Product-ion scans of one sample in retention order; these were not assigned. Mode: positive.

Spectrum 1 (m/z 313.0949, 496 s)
m/z (Th)	Intensity
107.052	23
207.033	33
208.033	31
209.029	37
210.012	6
223.028	36
224.028	39
225.043	74
226.044	78
227.040	100
241.038	48
242.039	54
243.035	59
313.097	1000

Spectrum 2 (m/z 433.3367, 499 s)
m/z (Th)	Intensity
133.109	309
162.111	193
163.117	619
166.087	56
190.106	39
191.112	101
192.096	43
204.099	58
205.106	1000
206.112	919
223.139	985
372.310	92
373.316	323
415.329	46

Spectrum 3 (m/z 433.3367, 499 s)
m/z (Th)	Intensity
133.072	96
166.073	41
205.122	131
206.130	111
223.114	1000
372.319	41
373.290	151
400.350	209
401.296	604
414.403	116
415.438	358

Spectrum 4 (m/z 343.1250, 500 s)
m/z (Th)	Intensity
209.103	100
211.181	140
213.083	148
240.299	224
255.131	348
269.308	147
282.199	102
283.223	290
285.051	147
297.248	176
301.058	137
307.163	149
325.140	1000
326.198	166

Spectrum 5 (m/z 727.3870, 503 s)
m/z (Th)	Intensity
133.085	30
137.091	23
239.033	100
261.813	26
369.181	75
371.127	152
393.108	24
427.189	1000
536.116	26
557.206	31
613.270	250
615.213	159
669.333	664
671.275	566

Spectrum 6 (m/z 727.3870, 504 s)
m/z (Th)	Intensity
427.127	211
615.164	26
639.021	21
642.220	22
667.412	49
668.673	68
669.343	1000
670.143	21
671.243	464
709.155	67
718.511	35

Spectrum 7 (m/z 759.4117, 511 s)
m/z (Th)	Intensity
241.063	62
245.094	100
283.263	29
301.158	34
371.199	52
401.210	1000
701.359	351

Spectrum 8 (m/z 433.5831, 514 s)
m/z (Th)	Intensity
133.084	176
133.108	1000

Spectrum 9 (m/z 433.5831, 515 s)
m/z (Th)	Intensity
133.072	589
134.124	22
415.494	1000
416.221	51

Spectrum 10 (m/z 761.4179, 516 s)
m/z (Th)	Intensity
543.203	69
544.209	27
631.417	33
676.117	26
677.058	31
701.327	116
702.337	730
703.333	1000
717.174	47
724.808	25
725.883	31
742.804	40
743.535	147
744.429	72

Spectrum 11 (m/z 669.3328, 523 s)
m/z (Th)	Intensity
181.027	186
189.032	34
227.048	33
245.095	81
283.110	122
313.121	326
339.173	29
353.189	25
369.184	1000
383.199	37
501.145	45
557.208	577
613.271	930
669.334	401

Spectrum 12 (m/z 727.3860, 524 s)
m/z (Th)	Intensity
239.142	62
425.063	51
503.511	63
629.450	49
642.963	62
650.832	52
653.182	83
667.370	97
669.391	1000
671.413	91
683.330	53
685.635	107
691.312	51
709.417	135

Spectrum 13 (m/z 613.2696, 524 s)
m/z (Th)	Intensity
181.027	71
189.032	45
227.048	56
239.048	21
245.095	88
257.058	24
283.110	130
297.126	29
313.121	1000
327.137	29
369.184	284
501.146	86
557.208	846
613.271	376

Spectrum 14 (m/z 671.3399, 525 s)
m/z (Th)	Intensity
181.027	235
283.110	103
313.121	253
314.124	252
369.184	680
370.187	1000
371.190	351
557.208	153
558.212	597
559.214	368
613.270	115
614.274	986
615.277	836
671.340	442

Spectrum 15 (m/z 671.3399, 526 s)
m/z (Th)	Intensity
369.212	38
370.210	56
558.229	49
559.252	28
593.330	24
613.439	136
614.347	1000
615.220	584

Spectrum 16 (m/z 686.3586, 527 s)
m/z (Th)	Intensity
387.056	61
429.048	60
535.384	65
601.364	88
609.550	162
623.700	90
626.527	181
628.490	79
630.539	142
643.504	75
654.570	65
668.674	277
669.534	1000
677.597	69

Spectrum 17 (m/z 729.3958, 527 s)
m/z (Th)	Intensity
614.403	22
669.464	205
670.404	195
671.398	1000
711.586	38

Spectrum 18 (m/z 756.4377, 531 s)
m/z (Th)	Intensity
538.259	208
613.459	137
669.433	1000
671.390	261
695.548	174
696.430	222
698.456	152
712.586	159
713.589	488
724.515	117
738.417	318
739.468	161
747.269	155
748.013	130

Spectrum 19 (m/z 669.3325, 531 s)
m/z (Th)	Intensity
181.026	187
189.031	28
227.047	32
245.094	79
283.110	123
313.121	339
339.173	27
353.189	24
369.184	1000
383.199	33
501.146	38
557.207	554
613.271	896
669.334	389

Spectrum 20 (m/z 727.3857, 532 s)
m/z (Th)	Intensity
381.284	114
427.415	88
455.377	81
483.172	137
597.371	94
613.408	156
615.263	92
641.765	69
645.847	80
650.228	95
651.343	137
667.739	158
669.416	1000
710.393	140

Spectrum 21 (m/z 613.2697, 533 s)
m/z (Th)	Intensity
181.027	74
189.032	45
227.047	52
239.047	24
245.094	76
257.058	23
283.110	135
297.126	25
313.121	1000
327.136	27
369.184	291
501.146	88
557.207	829
613.271	368

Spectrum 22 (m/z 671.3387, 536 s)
m/z (Th)	Intensity
181.026	337
195.043	105
313.121	241
314.124	219
315.126	124
363.173	117
369.183	503
370.187	878
371.189	548
558.211	393
559.214	588
614.274	452
615.276	1000
671.330	335

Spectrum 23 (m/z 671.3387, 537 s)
m/z (Th)	Intensity
370.187	28
371.254	34
558.116	29
559.228	52
575.430	23
593.332	65
611.374	44
613.438	72
614.320	266
615.302	1000
639.396	32
653.354	102
654.489	65

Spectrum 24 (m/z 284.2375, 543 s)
m/z (Th)	Intensity
178.143	59
224.184	1000
224.908	88
228.128	50
238.108	104
249.275	70
265.112	46
266.216	467
267.312	306

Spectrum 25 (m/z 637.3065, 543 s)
m/z (Th)	Intensity
165.032	41
241.063	21
297.126	35
337.025	77
353.188	296
393.087	185
469.118	48
525.178	415
525.250	33
581.239	1000

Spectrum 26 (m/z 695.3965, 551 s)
m/z (Th)	Intensity
353.189	47
581.279	158
637.343	1000
695.395	498

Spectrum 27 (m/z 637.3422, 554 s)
m/z (Th)	Intensity
165.032	132
229.100	25
239.084	21
241.063	75
297.126	122
337.024	29
353.189	996
393.088	61
525.160	86
525.226	227
581.213	169
581.288	861
637.345	1000

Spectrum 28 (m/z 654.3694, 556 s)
m/z (Th)	Intensity
503.821	31
569.335	40
570.097	36
594.201	81
595.280	47
596.213	63
597.300	37
598.237	31
599.251	63
619.427	61
622.340	50
636.473	182
637.372	1000
645.789	40

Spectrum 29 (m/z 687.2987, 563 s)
m/z (Th)	Intensity
198.993	176
239.047	24
275.024	21
331.087	214
369.184	30
387.150	625
519.111	132
575.174	763
631.237	1000
687.300	245

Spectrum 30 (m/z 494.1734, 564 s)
m/z (Th)	Intensity
123.081	25
181.126	20
283.264	1000

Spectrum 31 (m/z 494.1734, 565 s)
m/z (Th)	Intensity
433.421	24
434.213	59
450.328	28
475.407	71
476.397	149
477.368	1000

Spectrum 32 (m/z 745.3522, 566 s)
m/z (Th)	Intensity
309.125	39
645.107	34
652.304	39
655.441	44
659.780	33
660.408	125
685.325	245
686.466	128
687.491	51
701.542	49
706.567	40
709.185	62
727.495	1000
728.593	431

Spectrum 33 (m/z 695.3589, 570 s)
m/z (Th)	Intensity
136.987	36
171.037	38
184.074	1000
185.077	105
257.255	32
333.321	36
347.314	39
408.941	30
457.192	88
613.867	34
630.741	38
662.692	41

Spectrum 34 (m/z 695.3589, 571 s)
m/z (Th)	Intensity
184.025	1000
399.346	195
451.444	184
505.345	192
613.223	273
621.391	214
635.273	424
637.369	385
644.324	139
651.284	185
656.708	173
663.555	233
677.483	254
678.414	309

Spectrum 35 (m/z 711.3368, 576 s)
m/z (Th)	Intensity
380.906	371
525.257	245
561.333	279
581.235	256
651.377	897
653.266	644
655.388	470
672.733	298
675.326	368
679.578	280
692.650	246
693.377	1000
694.442	297
703.013	413

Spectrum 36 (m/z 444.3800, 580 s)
m/z (Th)	Intensity
257.271	23
285.269	31
342.247	1000
357.349	21
359.020	47
384.230	72
385.114	60
386.121	32
408.205	26
409.216	52
412.371	34
425.732	45
426.509	244
427.262	454

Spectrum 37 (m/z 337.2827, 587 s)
m/z (Th)	Intensity
137.134	36
179.149	30
223.269	31
249.181	73
262.291	1000
263.293	39
277.199	110
279.286	51
291.304	38
301.313	74
305.274	56
309.256	38
319.226	431
320.291	64

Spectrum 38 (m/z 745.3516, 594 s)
m/z (Th)	Intensity
123.051	62
133.086	275
177.112	115
179.171	64
184.074	106
227.273	63
333.786	67
352.434	83
387.150	130
409.785	63
575.176	117
631.237	794
687.299	1000
745.349	237

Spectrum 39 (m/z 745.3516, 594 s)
m/z (Th)	Intensity
687.297	1000
727.451	176
728.527	173

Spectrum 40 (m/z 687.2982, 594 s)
m/z (Th)	Intensity
147.117	26
198.993	279
239.048	34
245.095	22
275.024	26
331.087	339
387.150	805
519.112	188
575.175	913
631.237	1000
687.300	195

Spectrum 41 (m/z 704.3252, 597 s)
m/z (Th)	Intensity
569.165	36
648.467	25
687.327	1000
687.986	35
695.362	659
696.129	209

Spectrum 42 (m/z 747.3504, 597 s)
m/z (Th)	Intensity
547.439	28
561.329	21
617.188	30
656.517	21
687.337	151
688.349	488
689.294	1000
729.441	140
730.495	75
739.158	158

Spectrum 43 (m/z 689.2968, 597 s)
m/z (Th)	Intensity
198.993	118
200.990	234
331.087	79
333.084	280
387.150	145
388.153	205
389.147	707
521.109	175
575.176	72
576.178	247
577.172	907
632.240	296
633.235	1000
689.299	190

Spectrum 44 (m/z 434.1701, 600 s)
m/z (Th)	Intensity
237.097	265
385.108	1000
416.991	388

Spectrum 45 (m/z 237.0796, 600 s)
m/z (Th)	Intensity
105.100	48
120.980	29
137.116	81
149.115	42
151.148	40
152.185	41
160.118	30
165.166	26
179.138	171
180.197	34
205.096	76
209.154	35
219.115	1000
220.241	110

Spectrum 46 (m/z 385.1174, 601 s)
m/z (Th)	Intensity
146.093	53
147.066	22
149.045	113
163.061	1000
181.072	178
237.080	49
281.052	242
297.047	45
299.062	152
385.118	34

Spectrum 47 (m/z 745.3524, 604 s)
m/z (Th)	Intensity
357.395	37
595.179	47
615.541	36
659.723	44
660.656	39
684.572	42
685.512	166
687.386	914
706.771	67
709.347	45
713.536	42
714.848	49
727.585	1000
728.624	425

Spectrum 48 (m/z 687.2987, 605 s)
m/z (Th)	Intensity
198.993	200
239.047	20
275.025	20
331.087	235
387.150	659
519.111	132
575.174	790
631.237	1000
687.299	229

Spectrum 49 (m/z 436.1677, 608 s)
m/z (Th)	Intensity
237.013	76
238.056	37
239.030	145
376.148	30
387.063	1000
390.334	21
404.426	31
418.466	209
419.173	333

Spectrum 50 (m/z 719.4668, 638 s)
m/z (Th)	Intensity
135.081	43
184.074	126
191.143	373
192.147	309
193.149	62
254.248	92
255.252	60
357.145	23
371.165	26
551.175	103
607.238	1000
663.301	204

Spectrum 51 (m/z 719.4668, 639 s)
m/z (Th)	Intensity
191.144	27
533.319	27
534.271	28
607.270	36
645.383	61
646.350	152
659.233	28
663.282	403
700.705	38
702.310	1000

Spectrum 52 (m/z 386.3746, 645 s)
m/z (Th)	Intensity
183.026	58
254.099	52
255.020	149
323.040	67
326.120	159
327.115	72
328.137	88
329.228	88
330.225	93
331.152	210
341.244	58
351.234	79
368.199	320
369.218	1000

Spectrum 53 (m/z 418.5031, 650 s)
m/z (Th)	Intensity
357.440	124
358.375	23
375.450	29
376.457	1000
377.460	408

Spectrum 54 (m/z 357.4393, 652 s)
m/z (Th)	Intensity
209.033	116
225.193	124
226.952	105
253.160	100
255.260	195
269.129	201
283.196	110
297.258	174
299.054	112
311.315	385
325.288	99
339.174	1000
340.101	225
354.390	109

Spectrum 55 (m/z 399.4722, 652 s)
m/z (Th)	Intensity
115.073	177
123.041	123
146.093	491
147.096	222
181.082	107
183.065	123
199.073	521
213.055	1000
214.060	108
267.123	201
311.295	273
339.291	156
358.445	563
381.314	128

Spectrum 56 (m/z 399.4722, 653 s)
m/z (Th)	Intensity
199.054	154
255.117	120
267.132	75
296.213	58
299.137	933
311.288	1000
339.283	79
341.287	78
353.371	85
363.248	55
376.410	212
381.202	434
382.226	91
383.049	76

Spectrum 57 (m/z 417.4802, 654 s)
m/z (Th)	Intensity
174.150	25
357.440	898
358.336	22
358.357	21
358.375	22
375.450	242
376.457	1000
377.461	21
417.483	482

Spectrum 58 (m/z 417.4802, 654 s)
m/z (Th)	Intensity
358.436	1000
359.418	33
375.412	32
376.417	109

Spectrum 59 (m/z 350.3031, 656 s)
m/z (Th)	Intensity
143.087	45
171.124	1000
218.146	897
315.262	37
332.261	119
333.260	85

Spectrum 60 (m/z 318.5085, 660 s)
m/z (Th)	Intensity
92.094	149
109.141	397
140.184	166
150.153	243
159.207	629
169.194	209
207.127	1000
217.987	255
233.160	140
238.753	199
271.303	464
296.857	153
300.227	210
301.098	546

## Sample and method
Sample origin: Homo sapiens
Mass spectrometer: LTQ Velos ETD
Clinical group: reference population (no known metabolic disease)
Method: lipidomics LC-MS/MS positive mode
Material: cerebrospinal fluid
Project: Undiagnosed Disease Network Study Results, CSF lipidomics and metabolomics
